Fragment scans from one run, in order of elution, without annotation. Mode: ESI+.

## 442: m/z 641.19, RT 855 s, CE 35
# | peak_mz | height (%)
:--- | :--- | :---
1 | 383.10 | 100
2 | 512.15 | 60
3 | 623.18 | 15
4 | 191.55 | 12
5 | 256.07 | 6
6 | 384.11 | 6
7 | 513.15 | 5
8 | 494.14 | 5

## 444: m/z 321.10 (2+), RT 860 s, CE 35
# | peak_mz | height (%)
:--- | :--- | :---
1 | 383.11 | 100
2 | 512.15 | 87
3 | 383.10 | 31
4 | 512.14 | 19
5 | 552.14 | 16
6 | 423.10 | 14
7 | 513.15 | 13
8 | 191.55 | 10
9 | 384.11 | 8
10 | 312.59 | 7

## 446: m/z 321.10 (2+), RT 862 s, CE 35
# | peak_mz | height (%)
:--- | :--- | :---
1 | 512.15 | 100
2 | 383.11 | 94
3 | 383.10 | 31
4 | 512.14 | 20
5 | 552.14 | 17
6 | 513.15 | 15
7 | 423.10 | 13
8 | 191.55 | 11
9 | 312.59 | 11
10 | 384.11 | 8

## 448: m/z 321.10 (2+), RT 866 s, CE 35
# | peak_mz | height (%)
:--- | :--- | :---
1 | 383.11 | 100
2 | 512.15 | 99
3 | 383.10 | 32
4 | 512.14 | 21
5 | 552.14 | 18
6 | 423.10 | 14
7 | 513.15 | 13
8 | 312.59 | 12
9 | 191.55 | 11
10 | 384.11 | 9

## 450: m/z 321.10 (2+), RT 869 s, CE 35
# | peak_mz | height (%)
:--- | :--- | :---
1 | 512.15 | 100
2 | 383.11 | 83
3 | 383.10 | 28
4 | 512.14 | 19
5 | 552.14 | 16
6 | 513.15 | 14
7 | 312.59 | 12
8 | 423.10 | 11
9 | 191.55 | 10
10 | 384.11 | 8

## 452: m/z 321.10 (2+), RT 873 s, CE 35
# | peak_mz | height (%)
:--- | :--- | :---
1 | 383.11 | 100
2 | 512.15 | 77
3 | 383.10 | 28
4 | 512.14 | 16
5 | 552.14 | 15
6 | 423.10 | 11
7 | 513.15 | 10
8 | 384.11 | 10
9 | 191.55 | 9
10 | 312.59 | 8

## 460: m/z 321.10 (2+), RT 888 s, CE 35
# | peak_mz | height (%)
:--- | :--- | :---
1 | 512.15 | 100
2 | 383.11 | 82
3 | 383.10 | 26
4 | 512.14 | 19
5 | 312.59 | 17
6 | 552.14 | 16
7 | 513.15 | 12
8 | 423.10 | 11
9 | 191.55 | 9
10 | 384.11 | 7

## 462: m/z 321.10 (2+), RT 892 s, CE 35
# | peak_mz | height (%)
:--- | :--- | :---
1 | 512.15 | 100
2 | 383.11 | 90
3 | 383.10 | 29
4 | 512.14 | 20
5 | 552.14 | 18
6 | 513.15 | 14
7 | 312.59 | 13
8 | 423.10 | 11
9 | 191.55 | 11
10 | 384.11 | 8

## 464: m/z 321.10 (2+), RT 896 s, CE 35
# | peak_mz | height (%)
:--- | :--- | :---
1 | 512.15 | 100
2 | 383.11 | 87
3 | 383.10 | 29
4 | 512.14 | 20
5 | 513.15 | 16
6 | 552.14 | 15
7 | 312.59 | 14
8 | 423.10 | 11
9 | 191.55 | 10
10 | 384.11 | 10

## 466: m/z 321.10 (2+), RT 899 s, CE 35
# | peak_mz | height (%)
:--- | :--- | :---
1 | 512.15 | 100
2 | 383.10 | 84
3 | 383.10 | 29
4 | 512.14 | 20
5 | 552.14 | 16
6 | 312.59 | 16
7 | 513.15 | 15
8 | 423.10 | 13
9 | 191.55 | 11
10 | 384.11 | 8

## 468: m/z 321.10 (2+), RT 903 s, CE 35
# | peak_mz | height (%)
:--- | :--- | :---
1 | 383.11 | 100
2 | 512.15 | 100
3 | 383.10 | 36
4 | 512.14 | 21
5 | 552.14 | 20
6 | 513.15 | 17
7 | 191.55 | 13
8 | 423.10 | 13
9 | 384.11 | 11
10 | 494.14 | 7

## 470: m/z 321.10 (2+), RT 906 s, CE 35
# | peak_mz | height (%)
:--- | :--- | :---
1 | 383.11 | 100
2 | 512.15 | 81
3 | 383.10 | 29
4 | 512.14 | 17
5 | 552.14 | 15
6 | 513.15 | 12
7 | 384.11 | 10
8 | 423.10 | 10
9 | 191.55 | 9
10 | 312.59 | 7

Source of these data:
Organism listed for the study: Lotus japonicus
Instrument: LTQ-FT (Thermo Fisher Scientific)
This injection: tissue: stem; ecotype: B-129; organism: Lotus japonicus
Dataset: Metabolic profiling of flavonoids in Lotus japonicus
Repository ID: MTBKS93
